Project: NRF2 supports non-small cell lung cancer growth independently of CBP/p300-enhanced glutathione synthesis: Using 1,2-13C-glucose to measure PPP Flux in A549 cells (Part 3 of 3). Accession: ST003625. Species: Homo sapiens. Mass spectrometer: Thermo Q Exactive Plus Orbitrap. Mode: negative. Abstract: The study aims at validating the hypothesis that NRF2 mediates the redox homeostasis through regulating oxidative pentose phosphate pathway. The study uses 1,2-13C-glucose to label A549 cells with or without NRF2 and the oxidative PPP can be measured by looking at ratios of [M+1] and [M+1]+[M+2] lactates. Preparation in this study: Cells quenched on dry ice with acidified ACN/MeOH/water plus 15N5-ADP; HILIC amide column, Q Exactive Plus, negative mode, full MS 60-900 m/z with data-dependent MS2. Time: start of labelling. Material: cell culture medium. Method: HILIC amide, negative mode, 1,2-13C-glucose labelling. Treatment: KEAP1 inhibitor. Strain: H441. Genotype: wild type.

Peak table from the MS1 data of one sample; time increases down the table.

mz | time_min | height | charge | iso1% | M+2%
219.007 | 4.75 | 2.0e5 | - | - | -
155.007 | 4.75 | 8.3e4 | - | - | -
176.842 | 4.75 | 8.2e4 | - | - | -
428.838 | 4.75 | 7.6e4 | - | - | -
133.013 | 4.75 | 2.7e5 | - | - | -
118.932 | 4.75 | 1.5e5 | - | - | -
248.846 | 4.75 | 1.0e5 | - | - | -
85.998 | 4.75 | 1.0e5 | - | - | -
362.399 | 4.76 | 2.6e5 | - | - | -
131.034 | 4.76 | 9.1e4 | - | - | -
505.089 | 4.76 | 8.0e4 | - | - | -
61.971 | 4.76 | 2.4e5 | - | - | -
61.019 | 4.76 | 1.5e5 | - | - | -
125.899 | 4.77 | 2.9e5 | - | - | -
270.889 | 4.77 | 1.2e5 | - | - | -
376.390 | 4.77 | 1.1e5 | 3 | 58 | -
128.034 | 4.77 | 8.7e4 | - | - | -
142.016 | 4.78 | 1.1e6 | - | - | -
123.901 | 4.78 | 7.8e5 | - | - | -
384.061 | 4.78 | 1.8e5 | - | - | -
233.924 | 4.78 | 1.5e5 | - | - | -
355.081 | 4.78 | 6.9e4 | - | - | -
271.798 | 4.79 | 1.1e5 | - | - | -
141.022 | 4.79 | 9.2e4 | - | - | -
197.902 | 4.79 | 7.1e4 | - | - | -
382.066 | 4.79 | 1.7e5 | - | - | -
141.070 | 4.79 | 8.1e4 | - | - | -
155.064 | 4.79 | 7.8e4 | - | - | -
370.731 | 4.80 | 7.0e4 | - | - | -
385.392 | 4.81 | 7.5e4 | - | - | -
251.029 | 4.81 | 7.9e4 | - | - | -
378.065 | 4.82 | 2.0e5 | - | - | -
379.065 | 4.82 | 1.3e5 | - | - | -
382.574 | 4.82 | 7.4e4 | - | - | -
288.291 | 4.82 | 3.1e5 | - | - | -
283.538 | 4.82 | 1.2e5 | - | - | -
125.899 | 4.83 | 2.5e5 | - | - | -
68.013 | 4.83 | 1.2e5 | - | - | -
116.968 | 4.83 | 1.0e5 | - | - | -
133.013 | 4.83 | 2.6e5 | - | - | -
95.980 | 4.83 | 8.8e4 | - | - | -
114.933 | 4.84 | 7.3e5 | - | - | -
118.926 | 4.84 | 4.2e5 | - | - | -
273.883 | 4.84 | 4.0e5 | - | - | -
155.007 | 4.84 | 9.1e4 | - | - | -
378.399 | 4.84 | 8.7e4 | - | - | -
139.937 | 4.84 | 7.2e4 | - | - | -
297.243 | 4.84 | 7.0e4 | - | - | -
377.731 | 4.84 | 6.7e5 | - | - | -
174.946 | 4.84 | 4.6e5 | - | - | -
567.100 | 4.84 | 1.8e5 | - | - | -
288.542 | 4.84 | 1.3e5 | - | - | -
116.887 | 4.84 | 1.2e5 | - | - | -
347.735 | 4.84 | 1.0e5 | - | - | -
154.939 | 4.84 | 9.7e4 | - | - | -
140.962 | 4.84 | 7.8e4 | - | - | -
384.389 | 4.85 | 5.6e5 | 3 | 70 | -
370.869 | 4.85 | 1.0e5 | - | - | -
390.047 | 4.85 | 9.9e4 | - | - | -
496.427 | 4.85 | 7.3e4 | - | - | -
382.820 | 4.85 | 1.2e5 | - | - | -
293.536 | 4.85 | 1.0e5 | - | - | -
378.814 | 4.85 | 9.4e4 | - | - | -
195.905 | 4.85 | 1.3e6 | - | - | -
288.040 | 4.85 | 4.6e5 | - | - | -
566.096 | 4.85 | 3.9e5 | 2 | 75 | -
282.795 | 4.85 | 3.8e5 | - | - | -
155.006 | 4.85 | 1.3e5 | - | - | -
392.051 | 4.85 | 1.1e5 | - | - | -
351.860 | 4.86 | 9.6e4 | - | - | -
283.046 | 4.86 | 1.5e5 | - | - | -
382.400 | 4.86 | 1.3e5 | - | - | -
577.088 | 4.86 | 1.1e5 | - | - | -
283.788 | 4.86 | 9.2e4 | - | - | -
144.066 | 4.86 | 8.4e4 | - | - | -
238.950 | 4.87 | 7.6e4 | - | - | -
234.958 | 4.87 | 7.4e4 | - | - | -
112.954 | 4.88 | 6.0e5 | - | - | -
391.717 | 4.88 | 1.2e5 | - | - | -
116.968 | 4.88 | 1.1e5 | - | - | -
141.070 | 4.88 | 7.8e4 | - | - | -
389.713 | 4.89 | 1.5e5 | - | - | -
209.040 | 4.89 | 8.5e4 | - | - | -
61.989 | 4.89 | 1.6e5 | - | - | -
271.547 | 4.89 | 1.5e5 | - | - | -
242.103 | 4.89 | 7.3e4 | - | - | -
198.983 | 4.90 | 1.0e5 | - | - | -
169.123 | 4.90 | 8.5e4 | - | - | -
125.899 | 4.91 | 3.0e5 | - | - | -
141.010 | 4.92 | 7.7e4 | - | - | -
137.026 | 4.92 | 8.1e4 | - | - | -
155.007 | 4.93 | 8.9e4 | - | - | -
123.901 | 4.93 | 7.0e5 | - | - | -
125.899 | 4.93 | 2.3e5 | - | - | -
283.788 | 4.93 | 9.5e4 | - | - | -
228.704 | 4.93 | 9.8e4 | - | - | -
135.944 | 4.94 | 8.2e5 | - | - | -
125.042 | 4.94 | 4.2e5 | - | - | -
334.938 | 4.94 | 8.9e4 | - | - | -
96.008 | 4.94 | 8.0e4 | - | - | -
